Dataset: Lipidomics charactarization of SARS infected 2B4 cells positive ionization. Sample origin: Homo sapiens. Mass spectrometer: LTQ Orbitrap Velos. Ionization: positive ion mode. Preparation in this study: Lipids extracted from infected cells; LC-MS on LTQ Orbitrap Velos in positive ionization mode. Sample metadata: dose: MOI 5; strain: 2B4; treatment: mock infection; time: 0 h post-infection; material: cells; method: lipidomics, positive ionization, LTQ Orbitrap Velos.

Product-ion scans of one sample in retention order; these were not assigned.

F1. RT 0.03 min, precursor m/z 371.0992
91.0573/19%
117.1454/2%
129.0540/3%
149.0443/3%
266.9962/4%
268.9775/7%
281.0492/2%
285.0092/100%
296.9794/2%
299.0588/4%
339.0416/2%
355.0690/36%

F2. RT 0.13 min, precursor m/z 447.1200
91.0576/8%
107.9666/6%
141.1309/4%
142.1714/4%
149.0233/9%
149.0448/35%
151.0418/10%
158.9639/11%
166.9772/4%
167.0545/12%
187.0980/5%
225.0442/7%
226.8665/4%
227.0394/5%
231.1640/4%
234.9597/7%
261.0735/13%
326.9833/8%
341.0096/6%
342.0184/6%
343.0152/45%
344.9928/5%
357.3555/5%
359.0261/16%
360.0277/16%
361.0255/100%
399.1119/4%
418.0003/4%

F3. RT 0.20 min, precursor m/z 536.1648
149.0446/42%
167.0551/15%
221.0840/10%
223.0630/8%
225.0425/4%
239.0944/6%
281.0506/62%
299.0612/100%
326.9641/3%
341.0169/8%
344.9758/23%
359.0277/15%
415.0357/34%

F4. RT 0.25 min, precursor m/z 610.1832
91.0574/4%
149.0446/13%
167.0553/5%
221.0840/27%
225.0428/2%
239.0945/16%
268.9785/3%
281.0506/13%
285.0090/36%
299.0611/19%
344.9757/6%
355.0692/100%
400.9839/10%
415.0348/7%
418.9931/7%

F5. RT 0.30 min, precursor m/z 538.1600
149.0446/65%
150.0433/7%
151.0411/16%
164.8997/2%
167.0550/21%
169.0522/5%
178.8499/2%
193.8433/2%
221.0843/11%
223.0637/10%
224.0640/4%
225.0547/4%
239.0943/8%
241.0912/3%
281.0504/49%
282.0508/26%
283.0477/60%
299.0609/84%
300.0616/41%
301.0583/100%
343.0155/8%
344.9726/10%
345.9768/11%
346.9736/30%
359.0290/6%
360.0288/6%
361.0246/19%
415.0324/6%
416.0343/9%
417.0339/56%
426.6942/2%
460.9496/8%
462.9264/3%
520.0245/4%
521.9160/15%
522.9157/14%

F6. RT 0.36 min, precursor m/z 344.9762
227.1894/2%
231.1236/4%
233.0656/11%
283.0983/3%
284.1826/2%
285.0706/3%
298.2413/2%
299.2085/5%
309.2953/4%
313.1679/4%
315.0333/4%
317.1428/2%
326.1773/15%
327.1208/100%
328.0792/7%
328.9341/11%

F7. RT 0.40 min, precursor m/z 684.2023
91.0572/22%
100.0361/4%
149.0447/32%
167.0549/12%
176.9331/4%
221.0844/28%
225.0428/42%
227.0234/5%
239.0951/14%
252.9865/5%
264.7491/4%
277.0840/4%
281.0523/13%
285.0090/33%
299.0605/17%
324.9870/8%
341.0166/45%
342.9950/5%
352.8797/4%
355.0692/24%
359.0280/100%
392.2608/4%
400.9815/10%
418.9981/8%
439.2737/4%
523.8162/5%
672.0043/5%

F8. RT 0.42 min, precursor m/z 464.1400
105.0687/32%
114.0907/40%
136.0749/57%
187.0767/35%
235.0706/34%
258.0384/43%
267.2781/32%
283.2395/34%
312.2698/39%
391.0767/39%
404.2270/37%
404.9378/98%
428.2054/64%
446.0029/35%
446.2548/100%
460.7503/37%
464.1331/84%

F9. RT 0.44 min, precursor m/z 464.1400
332.1431/3%
364.0424/4%
366.3426/4%
376.0753/3%
384.0805/3%
392.0938/3%
402.2167/5%
403.3204/3%
404.1576/9%
405.2206/5%
406.3516/3%
407.1405/4%
411.1959/3%
415.4877/6%
418.2430/8%
419.2374/3%
420.2157/13%
421.2917/3%
422.2255/3%
428.2870/11%
429.2475/43%
432.9096/4%
433.7164/4%
436.0810/7%
441.4384/5%
442.1725/5%
442.7906/3%
445.3456/14%
446.2231/100%
447.1483/43%
447.8588/6%
452.7790/16%
453.3953/4%
454.9398/22%
455.7748/18%
458.3032/14%

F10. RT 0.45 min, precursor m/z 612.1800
91.0576/7%
102.0679/6%
120.0817/6%
133.0855/29%
149.0446/20%
167.0549/6%
184.0730/5%
211.0948/5%
221.0844/36%
222.0856/11%
223.0804/6%
239.0943/17%
241.0921/6%
281.0514/8%
283.0496/10%
285.0088/32%
286.0078/11%
287.0059/23%
299.0608/15%
300.0615/8%
301.0583/16%
346.9706/5%
355.0693/66%
356.0690/29%
357.0670/100%
391.3669/4%
402.9811/10%
420.9949/7%
423.1957/24%
424.2014/5%
437.2163/12%
438.2137/6%
444.3093/8%
593.2802/9%
593.3441/7%
594.2900/9%

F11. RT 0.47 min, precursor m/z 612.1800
221.1090/5%
355.0419/27%
356.0344/15%
357.0464/41%
399.1329/5%
423.3171/6%
426.2267/5%
438.3212/5%
444.3982/5%
445.4377/6%
449.6542/6%
452.8273/5%
479.0485/5%
498.4805/5%
550.2958/6%
551.3325/6%
552.2673/7%
559.4766/7%
567.3351/6%
568.2880/16%
576.3432/12%
577.3134/17%
579.1868/10%
581.6600/5%
584.4346/5%
590.3253/7%
591.1049/6%
593.3147/33%
594.3359/100%
595.2240/38%
595.9345/5%
600.1050/13%
600.8788/14%
601.9794/25%
603.0914/23%
603.9015/10%

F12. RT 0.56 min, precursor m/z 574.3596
227.0878/3%
367.2061/6%
369.1890/10%
385.2058/20%
386.2383/6%
399.2450/17%
400.1468/3%
411.3730/6%
423.7383/3%
427.2269/3%
428.3293/4%
441.3123/3%
455.4314/3%
461.3552/4%
466.3744/3%
512.3059/5%
514.3528/7%
517.3488/4%
521.3262/8%
528.3419/5%
529.3240/3%
530.3098/18%
531.2988/6%
538.2257/17%
539.3185/79%
543.4757/4%
546.2744/4%
552.1067/6%
552.8835/4%
556.2842/100%
557.2946/84%
561.1488/4%
562.6941/6%
564.5947/8%
565.5026/33%
566.3694/5%

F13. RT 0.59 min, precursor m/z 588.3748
227.0953/5%
381.2143/9%
383.2261/12%
399.2477/41%
400.2754/3%
413.2113/4%
425.3430/5%
441.3445/4%
476.2188/3%
517.3232/4%
526.3304/5%
527.2510/4%
528.2971/8%
529.3564/4%
534.3513/4%
535.3439/16%
539.4410/4%
542.0613/4%
543.3525/4%
544.2920/16%
545.3687/4%
552.3184/12%
553.3668/100%
557.5706/4%
565.6325/4%
566.7548/4%
568.2933/4%
570.3569/98%
571.3332/94%
572.1500/5%
573.0359/4%
575.4838/11%
576.6281/14%
578.1866/7%
579.4872/59%
580.3594/11%

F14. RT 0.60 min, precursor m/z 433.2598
98.9842/100%
208.9528/14%
210.9500/21%
212.9469/2%
247.0574/3%
415.0821/6%

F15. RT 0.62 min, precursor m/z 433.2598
208.9244/6%
210.9727/6%
247.2723/2%
267.1324/2%
279.1295/4%
302.8801/3%
313.3364/3%
319.0001/10%
320.9117/62%
321.8804/5%
322.9065/48%
323.9153/4%
333.2632/4%
343.2043/2%
344.0415/2%
345.0762/6%
349.2668/3%
351.1674/3%
355.2706/2%
371.2267/4%
373.3255/6%
375.3041/4%
379.2547/3%
387.2826/6%
389.1824/8%
397.2451/18%
398.2428/3%
403.3518/3%
405.0415/5%
410.8398/3%
414.3804/10%
415.2439/100%
416.2314/43%
417.1800/2%
423.6580/7%
424.6890/16%

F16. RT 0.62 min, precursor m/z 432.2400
98.9841/50%
130.9123/2%
133.0856/19%
149.0454/4%
151.0409/3%
177.1116/5%
208.9527/7%
209.9569/3%
210.9506/5%
312.2955/4%
343.0133/4%
344.0162/7%
360.0277/3%
361.0239/4%
362.0259/12%
396.0685/6%
414.0794/100%
414.1785/2%
414.2467/4%
415.1344/3%
432.2412/28%

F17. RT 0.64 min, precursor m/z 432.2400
208.9335/3%
210.9059/4%
312.2643/2%
318.8970/9%
319.9085/7%
320.8759/42%
321.9537/10%
322.8987/36%
342.0815/3%
343.0880/5%
344.0371/11%
372.2077/5%
375.1683/2%
386.3109/5%
387.3965/3%
388.3105/4%
395.3615/2%
396.2824/5%
397.1660/6%
413.3360/5%
414.1105/84%
415.2029/100%
416.1034/2%
423.1308/6%
432.2390/5%

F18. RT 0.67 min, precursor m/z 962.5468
457.4255/10%
593.5258/9%
645.4656/20%
662.1511/8%
686.0840/10%
778.5309/8%
787.4266/10%
803.3853/13%
818.5096/10%
840.1934/9%
873.8167/10%
883.8407/8%
896.3317/10%
899.9792/15%
900.6407/16%
902.5223/16%
918.8554/72%
919.7817/9%
921.0697/16%
926.3209/14%
927.7086/53%
929.9865/12%
931.6475/27%
933.8633/12%
934.5671/25%
942.7526/39%
944.6735/97%
945.5070/100%
946.3456/12%
947.7977/16%
948.6234/39%
950.2559/19%
951.9684/55%
952.8943/13%
953.6696/32%
959.3699/9%

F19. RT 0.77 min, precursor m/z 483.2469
125.0741/8%
171.0856/7%
184.1091/3%
199.0771/5%
221.2307/3%
227.0795/24%
267.2836/3%
279.1908/3%
293.1383/3%
295.1555/5%
311.2476/4%
315.9549/3%
325.8808/3%
337.1784/3%
351.2009/3%
369.2122/4%
383.3556/5%
385.2191/4%
404.9482/3%
414.2543/3%
415.2147/74%
421.3494/4%
422.2891/6%
423.2404/9%
425.4472/3%
437.2787/6%
439.2962/6%
440.2495/4%
447.3394/8%
448.2401/3%
461.8472/3%
465.1708/100%
466.2879/32%
472.1725/5%
474.7385/17%
477.3716/2%

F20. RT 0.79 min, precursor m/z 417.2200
119.0446/42%
120.0590/30%
121.0607/7%
126.9956/2%
133.0769/4%
219.0533/3%
247.1482/5%
249.2106/2%
261.1777/3%
267.1120/3%
278.1032/4%
279.2113/4%
281.1681/2%
287.1536/2%
296.2004/8%
297.1281/11%
327.1901/4%
329.1276/5%
330.0374/2%
333.3159/3%
339.2616/3%
345.2508/3%
357.1823/6%
371.2571/4%
373.1652/9%
375.2269/5%
381.3357/16%
382.3612/2%
389.1779/9%
395.3282/4%
398.3401/4%
399.2303/100%
400.1941/14%
401.0592/8%
408.4740/13%
409.3442/4%

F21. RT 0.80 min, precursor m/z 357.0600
91.0574/19%
93.0541/4%
108.0443/32%
109.0475/3%
218.8773/2%
245.0781/3%
263.0475/6%
268.9804/3%
270.9750/7%
282.6875/2%
285.0090/28%
286.0092/18%
287.0064/100%
297.0764/2%
327.0427/2%

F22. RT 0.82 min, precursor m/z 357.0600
114.9878/10%
132.9759/5%
201.0922/3%
213.1633/5%
227.2092/4%
231.2804/3%
245.1653/18%
249.1857/5%
251.1467/3%
254.1119/5%
257.2283/4%
261.1639/7%
265.2257/4%
267.2143/16%
268.0031/5%
268.9879/24%
271.1291/6%
281.3000/5%
283.3083/5%
286.9906/8%
293.3042/7%
294.9465/4%
300.0900/4%
301.2081/4%
310.3267/3%
311.1541/6%
313.1509/5%
314.7031/5%
321.0840/12%
322.1107/5%
327.0975/5%
329.1568/7%
339.0549/100%
340.0272/25%
341.0670/8%
348.2754/4%

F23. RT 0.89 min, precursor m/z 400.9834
199.1020/12%
201.1094/14%
212.9465/6%
245.2568/5%
255.1942/5%
257.0401/8%
283.2603/12%
284.2972/5%
285.1897/5%
299.0912/32%
300.1147/52%
301.2164/20%
303.2782/5%
311.2494/14%
323.0851/7%
325.0614/5%
327.3176/5%
329.2249/13%
331.4123/5%
337.1344/5%
338.3628/6%
341.3314/9%
343.2640/5%
345.1243/5%
355.2314/16%
357.1458/9%
358.2044/5%
359.1523/8%
365.3373/18%
373.3094/8%
382.2728/23%
383.1742/100%
384.2455/17%
385.9986/22%
392.0042/5%
392.8841/6%

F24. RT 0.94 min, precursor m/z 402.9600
181.1188/5%
228.1392/7%
230.2899/5%
251.1396/6%
261.1666/5%
265.2143/9%
277.1347/7%
283.3377/42%
284.3214/11%
302.0900/5%
303.6899/6%
314.1053/5%
315.2036/6%
316.2979/7%
325.0626/8%
326.1884/9%
329.0440/10%
331.1985/12%
337.6875/5%
339.3233/5%
341.2687/7%
343.1659/10%
347.1501/12%
356.2600/5%
357.2402/8%
358.0971/7%
359.1420/21%
363.2474/8%
367.2533/18%
375.3261/9%
384.2463/40%
385.1707/100%
386.1806/32%
387.0865/17%
387.9995/46%
394.3067/14%

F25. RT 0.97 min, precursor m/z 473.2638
289.1873/4%
329.2538/7%
341.0825/9%
343.2484/5%
361.2890/4%
368.3451/3%
369.1389/6%
373.2846/4%
374.2663/5%
375.1477/4%
384.2452/6%
385.2191/5%
389.2989/8%
393.2410/5%
397.3216/8%
399.2735/10%
408.3748/3%
411.3219/15%
413.1944/24%
414.1263/4%
415.3141/5%
416.2598/6%
417.2560/13%
419.2588/4%
427.3799/4%
429.1970/15%
431.1756/17%
436.4330/4%
437.3332/7%
438.3032/4%
455.2660/100%
456.2737/41%
457.1027/6%
458.6950/5%
463.7538/7%
464.7153/13%

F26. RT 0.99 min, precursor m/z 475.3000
363.1551/14%
377.3138/4%
415.1658/6%
416.1770/25%
417.2503/3%
419.1820/100%
431.2369/3%
433.1124/3%
439.2412/4%
446.8528/3%
448.2225/3%
453.1982/4%
457.1960/17%
458.0582/12%
466.0587/4%
466.8404/2%

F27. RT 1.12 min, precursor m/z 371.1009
91.0575/13%
111.0437/4%
129.0546/5%
133.0855/4%
149.0451/3%
268.2624/11%
268.9776/9%
273.1082/2%
285.0090/100%
285.9089/2%
299.0605/4%
339.0441/2%
339.6876/2%
353.0872/2%
355.0692/42%
362.0514/2%

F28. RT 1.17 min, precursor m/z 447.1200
289.1904/3%
343.0527/5%
403.1975/3%
415.3655/3%
416.2314/3%
429.0566/21%
430.1520/11%
431.1008/100%
438.0081/2%

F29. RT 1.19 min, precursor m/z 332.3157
108.0546/13%
109.1101/8%
121.1191/3%
121.9892/33%
150.0406/3%
189.1112/3%
211.2401/4%
225.1052/3%
242.1317/5%
247.1144/3%
253.1593/6%
253.9721/15%
254.9826/13%
255.9960/17%
257.2842/8%
263.3031/4%
264.3011/3%
270.2017/8%
271.1219/4%
272.1422/3%
275.1343/3%
276.1118/3%
284.2163/18%
285.0339/4%
286.1099/9%
288.0514/11%
290.2157/40%
291.0299/9%
296.2940/7%
299.2244/5%
302.1570/3%
304.0721/4%
311.0975/4%
314.1609/100%
315.1736/40%
316.2082/8%

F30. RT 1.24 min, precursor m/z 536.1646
91.0573/2%
149.0448/43%
167.0553/16%
221.0842/10%
223.0635/9%
225.0431/2%
239.0947/5%
281.0509/58%
299.0614/100%
326.9644/3%
341.0179/8%
344.9762/26%
359.0281/16%
415.0360/35%
520.9175/6%

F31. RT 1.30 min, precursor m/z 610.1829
91.0573/5%
149.0445/13%
167.0553/4%
221.0840/26%
225.0417/2%
239.0947/17%
268.9785/3%
281.0508/11%
285.0091/33%
299.0610/21%
344.9759/6%
355.0693/100%
400.9838/9%
415.0357/8%
418.9940/6%

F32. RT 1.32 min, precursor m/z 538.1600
91.0574/4%
149.0447/65%
150.0432/6%
151.0413/16%
167.0554/20%
168.0559/3%
169.0525/5%
221.0837/9%
223.0689/10%
225.0569/4%
240.0961/3%
241.0925/3%
281.0507/46%
282.0510/20%
283.0480/50%
299.0610/81%
300.0617/38%
301.0582/100%
343.0158/8%
344.9752/12%
345.9754/7%
346.9735/30%
359.0300/5%
360.0283/4%
361.0265/19%
415.0332/4%
416.0372/9%
417.0337/58%
460.9503/11%
462.9149/3%
478.9626/5%
491.0834/4%
509.0971/4%
520.0242/7%
521.9177/25%
522.9166/21%

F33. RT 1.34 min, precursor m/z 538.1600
281.0279/8%
282.0168/4%
283.0405/9%
505.1205/34%
519.5013/5%
520.2410/14%
521.1708/100%

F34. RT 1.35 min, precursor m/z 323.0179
98.9842/2%
175.0018/1%
251.0337/3%
295.0231/4%
304.0234/12%
305.0266/4%
323.0181/100%

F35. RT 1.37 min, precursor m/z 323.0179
98.9618/3%
159.9934/3%
193.2050/4%
203.0701/4%
207.1536/3%
208.9615/4%
210.9553/7%
219.1967/3%
225.0435/2%
227.2003/2%
233.1277/3%
235.1792/4%
237.0324/3%
243.1422/3%
246.1857/3%
253.1726/3%
255.0889/2%
259.1913/5%
261.2531/6%
263.1716/7%
267.0767/5%
269.1446/6%
276.1830/3%
277.2658/7%
278.1654/3%
279.0717/8%
281.1051/6%
287.2202/12%
288.0920/9%
293.1336/3%
295.1783/12%
304.1595/21%
305.1200/100%
306.0454/17%
306.8551/2%
314.3257/4%

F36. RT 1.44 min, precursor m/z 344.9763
226.2306/4%
233.0762/7%
242.1824/2%
270.9910/2%
299.2612/3%
301.1511/3%
309.2707/3%
313.2213/5%
315.0837/4%
326.0934/10%
327.1102/100%
328.2621/10%
328.9893/12%

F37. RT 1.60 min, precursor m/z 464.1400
100.0915/17%
123.0540/49%
157.1923/22%
197.1877/20%
404.9395/100%
413.2602/19%
426.8783/20%
464.1455/29%

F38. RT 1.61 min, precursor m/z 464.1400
171.0754/4%
184.1644/3%
310.3156/5%
332.2158/5%
339.3376/6%
350.3157/3%
356.2891/3%
361.1717/3%
366.3237/4%
376.4581/9%
384.2905/3%
391.2895/3%
394.3056/3%
403.4607/6%
404.1046/12%
405.1909/7%
407.1378/5%
408.2726/5%
409.2270/3%
418.3195/3%
420.2553/9%
421.1169/6%
422.1042/5%
428.0716/11%
429.3684/6%
432.3746/4%
436.3004/4%
442.4772/3%
445.3045/17%
446.1452/100%
447.1066/100%
449.1790/6%
453.3866/4%
455.0710/24%
455.8981/5%
458.5475/7%

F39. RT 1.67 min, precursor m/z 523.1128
184.0224/12%
504.5564/30%
505.1725/100%
506.1575/14%
514.1063/2%

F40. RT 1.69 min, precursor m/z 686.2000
221.1026/5%
222.1396/6%
284.3240/3%
309.2782/4%
341.0962/9%
342.0540/6%
342.9854/10%
355.1146/11%
356.1452/8%
357.0753/18%
363.2906/2%
376.1297/2%
413.2284/2%
429.0701/33%
430.0564/30%
431.0656/100%
432.1231/2%
447.3361/3%
512.4745/3%
588.5172/4%
589.2598/4%
626.3231/4%
641.4998/4%
642.3128/7%
645.1722/4%
650.2745/5%
651.5975/8%
659.7578/12%
668.1358/16%
669.1598/22%
671.9804/5%
674.0327/11%
674.6796/25%
677.7160/4%
